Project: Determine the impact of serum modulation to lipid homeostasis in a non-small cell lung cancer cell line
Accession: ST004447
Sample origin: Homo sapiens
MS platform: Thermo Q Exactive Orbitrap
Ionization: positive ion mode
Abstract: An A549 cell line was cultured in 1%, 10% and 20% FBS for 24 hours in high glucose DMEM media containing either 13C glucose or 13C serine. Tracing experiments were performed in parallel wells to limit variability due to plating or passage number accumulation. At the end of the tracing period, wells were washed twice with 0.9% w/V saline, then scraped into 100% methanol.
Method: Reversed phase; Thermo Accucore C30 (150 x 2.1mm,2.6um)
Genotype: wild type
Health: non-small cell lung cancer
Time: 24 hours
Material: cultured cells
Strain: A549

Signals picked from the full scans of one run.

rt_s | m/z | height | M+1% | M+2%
1143 | 725.621 | 3.1e5 | - | -
1143 | 727.628 | 2.7e5 | - | -
1143 | 338.180 | 1.5e5 | - | -
1143 | 630.332 | 1.3e5 | - | -
1143 | 315.195 | 1.3e5 | - | -
1144 | 721.607 | 6.3e5 | - | -
1144 | 477.477 | 3.0e5 | - | -
1144 | 816.588 | 2.6e5 | - | -
1144 | 741.584 | 2.4e5 | - | -
1144 | 605.622 | 2.4e5 | - | -
1144 | 364.260 | 1.9e5 | - | -
1144 | 729.634 | 1.8e5 | - | -
1144 | 338.217 | 1.6e5 | - | -
1144 | 921.353 | 1.6e5 | - | -
1144 | 844.224 | 1.4e5 | - | -
1144 | 501.383 | 1.4e5 | - | -
1144 | 698.360 | 1.2e5 | - | -
1145 | 821.624 | 9.3e5 | - | -
1145 | 727.534 | 5.2e5 | - | -
1145 | 750.541 | 5.1e5 | 43 | -
1145 | 710.570 | 8.6e5 | - | -
1145 | 561.524 | 8.1e5 | 42 | -
1145 | 339.289 | 2.6e5 | - | -
1145 | 523.471 | 1.5e5 | - | -
1146 | 753.699 | 1.0e6 | 15 | 19
1146 | 622.649 | 4.9e5 | 40 | -
1146 | 741.604 | 3.2e5 | - | -
1146 | 569.545 | 2.6e5 | - | -
1146 | 730.532 | 1.4e5 | - | -
1146 | 573.558 | 4.0e5 | - | -
1146 | 575.565 | 3.9e5 | - | -
1146 | 577.573 | 3.0e5 | 60 | -
1146 | 550.562 | 1.9e5 | - | -
1146 | 462.297 | 1.3e5 | - | -
1147 | 583.592 | 6.2e5 | 35 | -
1147 | 581.585 | 5.9e5 | 39 | -
1147 | 585.599 | 5.4e5 | 29 | -
1147 | 579.579 | 4.6e5 | 51 | -
1147 | 571.552 | 4.1e5 | - | -
1147 | 826.630 | 3.6e5 | 45 | -
1147 | 558.508 | 2.4e5 | - | -
1147 | 546.548 | 1.9e5 | - | -
1147 | 300.292 | 1.9e5 | - | -
1147 | 548.555 | 1.7e5 | - | -
1147 | 727.614 | 1.1e6 | - | -
1147 | 587.606 | 3.8e5 | - | -
1147 | 586.542 | 1.8e5 | - | -
1147 | 777.232 | 1.7e5 | - | -
1147 | 296.279 | 1.6e5 | - | -
1147 | 537.507 | 1.4e5 | - | -
1147 | 544.542 | 1.3e5 | - | -
1148 | 698.255 | 6.5e5 | 60 | 37
1148 | 743.575 | 1.8e5 | - | -
1148 | 392.291 | 1.5e5 | - | -
1149 | 728.616 | 1.1e6 | - | -
1149 | 784.662 | 6.9e5 | - | -
1149 | 782.568 | 6.6e5 | 51 | -
1149 | 864.647 | 4.5e5 | - | -
1149 | 328.323 | 2.9e5 | - | -
1149 | 891.336 | 2.5e5 | - | -
1149 | 670.561 | 2.5e5 | - | -
1149 | 790.589 | 2.2e5 | - | -
1149 | 868.658 | 2.0e5 | - | -
1149 | 874.311 | 2.0e5 | - | -
1149 | 591.547 | 1.9e5 | - | -
1149 | 298.285 | 1.7e5 | - | -
1149 | 785.578 | 1.7e5 | - | -
1149 | 799.533 | 1.4e5 | - | -
1149 | 607.602 | 8.8e5 | 55 | -
1149 | 595.561 | 8.3e5 | - | -
1149 | 611.539 | 7.9e5 | 39 | -
1149 | 605.595 | 7.1e5 | 60 | -
1149 | 596.565 | 5.8e5 | - | -
1149 | 593.554 | 5.1e5 | - | -
1149 | 564.537 | 4.2e5 | - | -
1149 | 796.521 | 3.4e5 | - | -
1149 | 606.537 | 2.8e5 | - | -
1149 | 869.663 | 2.7e5 | - | -
1149 | 330.330 | 2.6e5 | - | -
1149 | 316.283 | 2.3e5 | - | -
1149 | 552.497 | 2.1e5 | - | -
1149 | 560.525 | 1.9e5 | - | -
1149 | 1115.354 | 1.6e5 | - | -
1149 | 592.550 | 1.5e5 | - | -
1149 | 324.310 | 1.5e5 | - | -
1149 | 572.565 | 1.5e5 | - | -
1149 | 454.337 | 1.4e5 | - | -
1150 | 778.573 | 1.0e6 | 50 | -
1150 | 603.588 | 8.3e5 | 38 | -
1150 | 587.534 | 8.1e5 | 30 | 28
1150 | 615.628 | 6.1e5 | - | -
1150 | 342.299 | 5.3e5 | - | -
1150 | 617.635 | 2.6e5 | - | -
1150 | 576.578 | 2.6e5 | - | -
1150 | 574.572 | 2.1e5 | - | -
1150 | 566.545 | 1.9e5 | - | -
1150 | 859.702 | 1.4e5 | - | -
1150 | 549.487 | 1.4e5 | - | -
1150 | 609.608 | 1.1e6 | 45 | -
1150 | 613.621 | 9.1e5 | 34 | -
1150 | 777.548 | 7.3e5 | 51 | 38
1150 | 782.655 | 5.9e5 | - | -
1150 | 584.524 | 5.4e5 | 38 | -
1150 | 314.268 | 5.2e5 | - | -
1150 | 781.653 | 4.5e5 | - | -
1150 | 604.530 | 3.3e5 | - | -
1150 | 602.523 | 3.0e5 | - | -
1150 | 631.611 | 3.0e5 | 57 | -
1150 | 616.571 | 2.7e5 | - | -
1150 | 592.489 | 2.1e5 | - | -
1150 | 590.554 | 2.0e5 | - | -
1150 | 322.294 | 1.9e5 | - | -
1150 | 614.565 | 1.7e5 | - | -
1150 | 568.552 | 1.7e5 | - | -
1150 | 879.697 | 1.6e5 | - | -
1150 | 791.595 | 1.5e5 | - | -
1151 | 625.590 | 1.1e6 | 36 | -
1151 | 1368.381 | 1.1e6 | 131 | -
1151 | 633.617 | 3.6e5 | 58 | -
1151 | 594.557 | 3.1e5 | - | -
1151 | 783.590 | 2.9e5 | - | -
1151 | 326.308 | 2.8e5 | - | -
1151 | 578.513 | 2.8e5 | - | -
1151 | 326.317 | 2.6e5 | - | -
1151 | 618.578 | 2.3e5 | - | -
1151 | 563.533 | 2.2e5 | - | -
1151 | 612.556 | 2.2e5 | - | -
1151 | 663.565 | 2.1e5 | - | -
1151 | 881.704 | 1.8e5 | - | -
1151 | 871.671 | 1.8e5 | - | -
1151 | 784.559 | 1.6e5 | - | -
1151 | 627.597 | 1.0e6 | 34 | 65
1151 | 623.584 | 7.7e5 | 61 | -
1151 | 779.646 | 5.0e5 | - | -
1151 | 637.631 | 4.9e5 | 35 | -
1151 | 635.623 | 4.4e5 | 56 | -
1151 | 639.637 | 3.9e5 | - | -
1151 | 610.539 | 3.3e5 | - | -
1151 | 630.546 | 2.7e5 | - | -
1151 | 324.301 | 2.3e5 | - | -
1151 | 897.685 | 2.1e5 | - | -
1151 | 632.553 | 2.0e5 | - | -
1151 | 782.587 | 2.0e5 | - | -
1151 | 328.315 | 1.9e5 | - | -
1151 | 643.651 | 1.9e5 | - | -
1151 | 870.666 | 1.6e5 | - | -
1151 | 601.521 | 1.5e5 | - | -
1152 | 621.577 | 4.7e5 | 60 | -
1152 | 641.644 | 2.9e5 | - | -
1152 | 618.506 | 2.7e5 | - | -
1152 | 619.569 | 2.5e5 | - | -
1152 | 1130.291 | 2.0e5 | - | -
1152 | 589.479 | 1.5e5 | - | -
1152 | 642.585 | 1.4e5 | - | -
1153 | 818.223 | 2.3e5 | - | -
1153 | 628.540 | 1.8e5 | - | -
1153 | 700.572 | 1.6e5 | - | -
1154 | 893.672 | 3.3e5 | 62 | 85
1154 | 890.662 | 3.6e5 | 84 | 42
1154 | 1131.293 | 2.2e5 | 107 | 65
1154 | 799.594 | 2.0e5 | - | -
1155 | 796.585 | 6.6e5 | 52 | 25
1155 | 621.592 | 1.1e6 | 36 | -
1155 | 551.550 | 3.0e5 | - | -
1155 | 600.518 | 2.3e5 | - | -
1156 | 817.692 | 3.2e5 | - | -
1156 | 741.603 | 1.5e5 | - | -
1157 | 773.580 | 5.9e5 | 45 | 41
1157 | 809.665 | 4.2e5 | 77 | -
1157 | 598.603 | 3.0e5 | - | -
1157 | 782.607 | 2.5e5 | - | -
1157 | 629.550 | 2.2e5 | - | -
1157 | 751.544 | 1.5e5 | - | -
1157 | 313.273 | 1.4e5 | - | -
1157 | 585.527 | 1.4e5 | - | -
1157 | 580.593 | 1.5e5 | - | -
1158 | 730.623 | 5.7e5 | - | -
1158 | 792.550 | 4.5e5 | 42 | -
1158 | 743.610 | 1.9e5 | - | -
1158 | 712.339 | 1.7e5 | - | -
1158 | 852.646 | 1.4e5 | - | -
1158 | 757.585 | 7.5e5 | - | -
1158 | 842.630 | 2.0e5 | - | -
1158 | 566.551 | 1.6e5 | - | -
1158 | 338.217 | 1.4e5 | - | -
1159 | 836.612 | 8.8e5 | - | -
1159 | 846.739 | 2.4e5 | - | -
1159 | 799.725 | 2.1e5 | - | -
1159 | 734.606 | 5.5e5 | 48 | -
1159 | 841.700 | 2.6e5 | - | -
1159 | 730.532 | 1.6e5 | - | -
1160 | 839.714 | 4.9e5 | 50 | 95
1160 | 784.584 | 3.9e5 | 50 | -
1160 | 837.685 | 3.4e5 | 50 | 91
1160 | 838.615 | 1.9e5 | - | -
1160 | 741.562 | 1.7e5 | - | -
1160 | 758.569 | 1.6e5 | - | -
1160 | 537.165 | 1.5e5 | - | -
1161 | 839.620 | 5.1e5 | - | -
1161 | 760.639 | 5.8e5 | - | -
1161 | 853.667 | 1.7e5 | - | -
1161 | 848.650 | 1.6e5 | - | -
1162 | 824.643 | 9.0e5 | - | -
1162 | 837.707 | 8.7e5 | 40 | -
1162 | 836.704 | 8.1e5 | - | -
1162 | 829.660 | 8.0e5 | 34 | 40
1162 | 837.616 | 4.7e5 | - | -
1162 | 843.728 | 4.6e5 | - | -
1162 | 847.741 | 3.9e5 | - | -
1162 | 841.627 | 3.8e5 | - | -
1162 | 737.615 | 3.1e5 | - | -
1162 | 843.706 | 2.0e5 | - | -
1162 | 851.660 | 1.7e5 | - | -
1162 | 846.635 | 1.6e5 | 81 | -
1162 | 315.195 | 1.1e5 | - | -
1162 | 825.738 | 9.0e5 | 21 | -
1162 | 849.749 | 3.3e5 | - | -
1162 | 840.624 | 3.2e5 | - | -
1162 | 826.570 | 2.4e5 | - | -
1162 | 639.565 | 2.0e5 | - | -
1162 | 840.697 | 1.9e5 | - | -
1162 | 1071.326 | 1.7e5 | - | -
1162 | 744.631 | 1.5e5 | - | -
1162 | 831.587 | 1.5e5 | - | -
1162 | 843.631 | 1.4e5 | - | -
1162 | 981.277 | 1.3e5 | - | -
1162 | 830.584 | 1.1e5 | - | -
1163 | 720.554 | 8.8e5 | 48 | -
1163 | 835.680 | 2.0e5 | - | -
1163 | 787.635 | 1.6e5 | - | -
1163 | 834.676 | 1.5e5 | - | -
1164 | 784.621 | 4.1e5 | - | -
1164 | 804.590 | 3.3e5 | - | -
1164 | 844.731 | 3.0e5 | - | -
1164 | 829.726 | 2.2e5 | - | -
1164 | 823.708 | 2.1e5 | - | -
1164 | 806.597 | 1.8e5 | - | -
1164 | 871.670 | 1.7e5 | - | -
1164 | 827.574 | 1.6e5 | - | -
1164 | 849.654 | 1.4e5 | - | -
1165 | 815.682 | 1.1e6 | 46 | 45
1165 | 754.595 | 1.1e6 | 77 | -
1165 | 775.595 | 6.6e5 | 65 | 63
1165 | 769.646 | 3.5e5 | 75 | 86
1165 | 851.753 | 1.7e5 | - | -
1165 | 343.295 | 1.5e5 | - | -
1165 | 866.654 | 1.5e5 | - | -
1165 | 809.606 | 1.4e5 | - | -
1165 | 759.635 | 9.8e5 | - | -
1165 | 773.660 | 4.0e5 | 54 | 61
1165 | 825.715 | 2.9e5 | 51 | 87
1165 | 620.599 | 2.3e5 | - | -
1165 | 779.679 | 2.3e5 | - | -
1165 | 712.339 | 1.6e5 | - | -
1165 | 848.627 | 1.5e5 | - | -
1165 | 630.331 | 1.4e5 | - | -
1165 | 617.589 | 1.4e5 | - | -
1165 | 512.415 | 1.3e5 | - | -
1166 | 778.574 | 9.6e5 | 44 | -
1166 | 814.678 | 7.6e5 | - | -
1166 | 845.735 | 4.5e5 | - | -
1166 | 838.233 | 4.3e5 | 35 | -
1166 | 608.560 | 3.9e5 | 38 | -
1166 | 781.584 | 3.2e5 | - | -
1166 | 848.743 | 2.2e5 | - | -
1166 | 773.568 | 2.1e5 | - | -
1166 | 831.733 | 1.8e5 | - | -
1166 | 870.666 | 1.5e5 | - | -
1166 | 371.326 | 1.3e5 | - | -
1166 | 618.594 | 1.2e5 | - | -
1166 | 833.650 | 5.0e5 | 50 | -
1166 | 798.632 | 4.5e5 | - | -
1166 | 771.559 | 4.1e5 | 44 | -
1166 | 774.597 | 3.0e5 | - | -
1166 | 777.674 | 2.3e5 | - | -
1166 | 525.274 | 2.1e5 | - | -
1166 | 619.595 | 1.5e5 | - | -
1166 | 610.567 | 1.4e5 | - | -
1166 | 503.107 | 1.4e5 | - | -
1167 | 790.533 | 3.3e5 | - | -
1167 | 684.577 | 1.5e5 | - | -
1167 | 342.108 | 1.3e5 | - | -
1167 | 733.557 | 1.3e5 | - | -
1168 | 757.585 | 9.6e5 | 34 | 40
1168 | 822.600 | 3.3e5 | 58 | -
1168 | 785.609 | 1.8e5 | - | -
1168 | 738.541 | 1.4e5 | - | -
1168 | 883.249 | 1.3e5 | - | -
1168 | 419.315 | 1.1e5 | - | -
1168 | 845.664 | 6.2e5 | - | -
1168 | 843.657 | 5.5e5 | - | -
1168 | 855.698 | 1.6e5 | - | -
1168 | 322.077 | 1.5e5 | - | -
1168 | 777.233 | 1.3e5 | - | -
1168 | 850.250 | 1.2e5 | - | -
1169 | 849.677 | 1.8e5 | - | -
1169 | 315.195 | 1.3e5 | - | -
1169 | 388.393 | 1.3e5 | - | -
1169 | 719.567 | 3.3e5 | - | -
1169 | 776.557 | 3.0e5 | - | -
1169 | 859.711 | 1.8e5 | - | -
1169 | 380.241 | 1.2e5 | - | -
1170 | 844.660 | 4.2e5 | - | -
1170 | 842.653 | 3.8e5 | - | -
1170 | 977.315 | 2.9e5 | - | -
1170 | 846.667 | 2.9e5 | - | -
1170 | 857.704 | 1.8e5 | - | -
1170 | 861.717 | 1.3e5 | - | -
1170 | 844.224 | 1.3e5 | - | -
1170 | 960.289 | 1.3e5 | - | -
1170 | 840.647 | 8.0e5 | - | -
1170 | 847.670 | 3.7e5 | 49 | -
1170 | 786.638 | 1.6e5 | - | -
1170 | 1190.372 | 1.5e5 | - | -
1170 | 856.701 | 1.3e5 | - | -
1170 | 854.695 | 1.1e5 | - | -
1171 | 1188.372 | 1.5e5 | - | -
1172 | 796.586 | 6.0e5 | 52 | -
1172 | 385.273 | 1.2e5 | - | -
1172 | 767.579 | 1.7e5 | - | -
1172 | 747.649 | 1.2e5 | - | -
1172 | 738.735 | 1.2e5 | - | -
1173 | 642.545 | 2.7e5 | 43 | -
1173 | 774.597 | 1.8e5 | - | -
1173 | 598.540 | 1.4e5 | - | -
1173 | 406.138 | 1.4e5 | - | -
1173 | 348.201 | 1.3e5 | - | -
1173 | 343.105 | 1.1e5 | - | -
1173 | 647.501 | 1.1e5 | - | -
1173 | 841.651 | 3.7e5 | - | -
1173 | 769.624 | 2.1e5 | - | -
1173 | 601.550 | 2.1e5 | - | -
1173 | 613.591 | 1.3e5 | - | -
1174 | 1204.312 | 1.6e5 | - | -
1174 | 341.100 | 1.5e5 | - | -
1174 | 388.284 | 1.3e5 | - | -
1174 | 730.620 | 1.1e5 | - | -
1174 | 316.289 | 7.4e5 | 19 | -
1174 | 602.566 | 2.4e5 | - | -
1174 | 1205.313 | 2.2e5 | 96 | 67
1174 | 627.566 | 1.7e5 | - | -
1174 | 586.545 | 1.4e5 | - | -
1174 | 749.655 | 1.1e5 | - | -
1175 | 332.321 | 8.5e5 | 24 | -
1175 | 624.502 | 4.9e5 | 48 | -
1175 | 631.602 | 1.9e5 | - | -
1175 | 607.521 | 1.5e5 | - | -
1175 | 1194.065 | 1.4e5 | 84 | -
1175 | 715.592 | 1.1e5 | - | -
1176 | 774.599 | 1.6e5 | - | -
1176 | 776.617 | 1.4e5 | - | -
1176 | 685.436 | 1.1e5 | - | -
1176 | 719.580 | 1.1e5 | - | -
1176 | 772.275 | 4.4e5 | 74 | 44
1176 | 851.685 | 1.1e5 | - | -
1176 | 708.511 | 1.1e5 | - | -
1177 | 787.670 | 6.0e5 | - | -
1177 | 908.649 | 1.3e5 | - | -
1177 | 360.323 | 2.0e5 | - | -
1177 | 892.243 | 1.4e5 | 74 | 57
1177 | 719.544 | 1.4e5 | - | -
1178 | 853.692 | 1.5e5 | - | -
1178 | 299.200 | 1.1e5 | - | -
1179 | 777.680 | 1.2e5 | - | -
1180 | 780.592 | 7.7e5 | 48 | 22
1180 | 783.602 | 3.0e5 | 33 | 50
1180 | 326.129 | 1.3e5 | - | -
1181 | 500.468 | 1.1e5 | - | -
1181 | 757.586 | 6.5e5 | 33 | 37
1181 | 587.549 | 6.4e5 | 38 | -
1181 | 866.663 | 3.4e5 | 52 | -
1181 | 610.626 | 1.5e5 | - | -
1181 | 505.423 | 1.3e5 | - | -
1181 | 282.279 | 1.2e5 | - | -
1182 | 776.557 | 2.2e5 | 47 | -
1182 | 870.676 | 1.5e5 | - | -
1182 | 653.593 | 1.3e5 | 58 | -
1183 | 659.612 | 6.6e5 | 38 | 77
1183 | 647.572 | 5.0e5 | 39 | 19
1183 | 664.568 | 3.4e5 | 32 | 85
1183 | 663.626 | 2.4e5 | - | -
1183 | 871.680 | 1.7e5 | - | -
1183 | 630.545 | 1.5e5 | - | -
1183 | 310.310 | 1.4e5 | - | -
1183 | 734.739 | 1.1e5 | - | -
1183 | 657.605 | 5.0e5 | 45 | -
1183 | 662.560 | 2.5e5 | 49 | -
1183 | 642.586 | 2.3e5 | 44 | 92
1183 | 652.527 | 2.3e5 | 46 | -
1183 | 640.578 | 1.8e5 | - | -
1183 | 388.284 | 1.5e5 | - | -
1183 | 1265.846 | 1.2e5 | - | -
1183 | 668.581 | 1.2e5 | - | -
1184 | 638.573 | 1.2e5 | - | -
1184 | 248.059 | 1.2e5 | - | -
1186 | 364.284 | 2.4e5 | - | -
1186 | 623.501 | 2.0e5 | 51 | -
1186 | 801.677 | 1.8e5 | - | -
1186 | 621.556 | 1.5e5 | - | -
1186 | 804.591 | 1.2e5 | - | -
